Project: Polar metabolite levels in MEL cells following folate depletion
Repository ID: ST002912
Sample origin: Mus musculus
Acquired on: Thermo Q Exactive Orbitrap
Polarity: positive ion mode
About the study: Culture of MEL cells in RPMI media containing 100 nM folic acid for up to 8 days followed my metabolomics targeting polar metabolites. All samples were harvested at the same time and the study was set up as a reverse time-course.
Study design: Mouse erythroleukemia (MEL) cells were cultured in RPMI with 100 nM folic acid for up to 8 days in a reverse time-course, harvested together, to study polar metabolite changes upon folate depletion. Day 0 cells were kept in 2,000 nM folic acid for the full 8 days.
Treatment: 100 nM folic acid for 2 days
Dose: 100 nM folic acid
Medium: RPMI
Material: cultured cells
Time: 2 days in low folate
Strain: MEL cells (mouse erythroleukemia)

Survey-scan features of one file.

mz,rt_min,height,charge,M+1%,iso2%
279.093,8.74,7.5e4,-,-,-
163.060,8.78,8.2e5,-,-,-
283.049,8.78,7.3e5,-,-,-
339.344,8.78,5.8e5,1,20,-
277.194,8.78,4.4e5,-,-,-
450.047,8.78,4.3e5,-,-,-
97.028,8.78,3.4e5,-,-,-
223.097,8.78,2.8e5,-,-,-
389.056,8.78,2.3e5,-,-,-
716.025,8.78,2.1e5,-,-,-
328.113,8.78,1.8e5,-,-,-
345.002,8.78,1.2e5,-,-,-
323.000,8.78,1.1e5,-,-,-
341.044,8.78,1.1e5,-,-,-
394.094,8.78,8.7e4,-,-,-
329.118,8.78,8.5e4,-,-,-
391.052,8.80,5.6e5,-,-,-
395.046,8.80,2.9e5,-,-,-
258.136,8.82,8.5e5,-,-,-
549.136,8.82,8.1e5,-,-,-
497.059,8.82,6.8e5,-,-,-
712.065,8.82,6.1e5,-,-,-
414.064,8.82,5.3e5,-,-,-
393.049,8.82,4.8e5,-,-,-
194.084,8.82,4.7e5,-,-,-
518.038,8.82,4.5e5,-,-,-
115.957,8.82,4.1e5,-,-,-
335.094,8.82,4.1e5,-,-,-
270.110,8.82,3.6e5,-,-,-
391.101,8.82,2.8e5,-,-,-
311.108,8.82,2.7e5,-,-,-
102.128,8.82,2.5e5,-,-,-
402.093,8.82,2.5e5,-,-,-
358.170,8.82,2.2e5,-,-,-
466.057,8.82,1.9e5,-,-,-
332.095,8.82,1.7e5,-,-,-
373.067,8.82,1.4e5,-,-,-
439.064,8.83,7.2e5,-,-,-
422.050,8.83,4.0e5,-,-,-
98.984,8.85,8.9e5,-,-,-
178.059,8.85,7.8e5,-,-,-
71.073,8.85,7.4e5,-,-,-
468.140,8.85,5.7e5,-,-,-
344.072,8.85,5.2e5,-,-,-
292.156,8.85,5.0e5,-,-,-
304.586,8.85,4.7e5,-,-,-
166.062,8.85,4.5e5,-,-,-
524.136,8.85,4.4e5,-,-,-
382.107,8.85,2.8e5,-,-,-
457.125,8.85,2.3e5,-,-,-
454.144,8.85,2.2e5,-,-,-
284.113,8.85,2.2e5,-,-,-
385.153,8.89,8.8e5,-,-,-
381.115,8.89,6.4e5,-,-,-
469.197,8.89,5.8e5,-,-,-
146.165,8.89,5.6e5,-,-,-
405.634,8.89,5.2e5,-,-,-
164.091,8.89,4.6e5,-,-,-
522.202,8.89,4.0e5,-,-,-
154.044,8.89,3.4e5,-,-,-
397.646,8.89,3.3e5,-,-,-
298.064,8.89,2.9e5,-,-,-
457.138,8.89,2.5e5,-,-,-
420.318,8.89,1.7e5,-,-,-
261.167,8.91,6.9e5,-,-,-
261.175,8.91,6.0e5,-,-,-
305.083,8.91,6.0e5,-,-,-
277.083,8.93,7.6e5,-,-,-
526.196,8.93,4.0e5,-,-,-
269.094,8.93,3.1e5,-,-,-
398.157,8.93,3.1e5,-,-,-
332.033,8.93,2.2e5,-,-,-
91.743,8.93,2.0e5,-,-,-
213.016,8.93,2.0e5,-,-,-
135.095,8.97,4.9e5,-,-,-
524.201,8.97,4.1e5,-,-,-
478.104,8.97,3.5e5,-,-,-
97.028,8.97,3.3e5,-,-,-
258.071,8.97,3.1e5,-,-,-
384.064,8.97,2.7e5,-,-,-
378.177,8.97,1.7e5,-,-,-
133.063,9.00,8.8e5,-,-,-
396.157,9.00,4.9e5,-,-,-
297.068,9.00,3.9e5,-,-,-
304.113,9.00,3.0e5,-,-,-
114.091,9.00,2.1e5,-,-,-
405.208,9.04,8.5e5,1,23,-
258.002,9.04,7.2e5,-,-,-
386.168,9.04,6.8e5,-,-,-
302.062,9.04,5.0e5,-,-,-
258.158,9.04,4.5e5,-,-,-
132.107,9.04,3.9e5,-,-,-
345.077,9.04,2.2e5,-,-,-
210.055,9.04,2.0e5,-,-,-
87.063,9.04,1.8e5,-,-,-
169.028,9.04,1.8e5,-,-,-
549.136,9.04,1.2e5,-,-,-
484.114,9.04,1.2e5,-,-,-
402.160,9.04,1.2e5,-,-,-
132.071,9.08,8.7e5,-,-,-
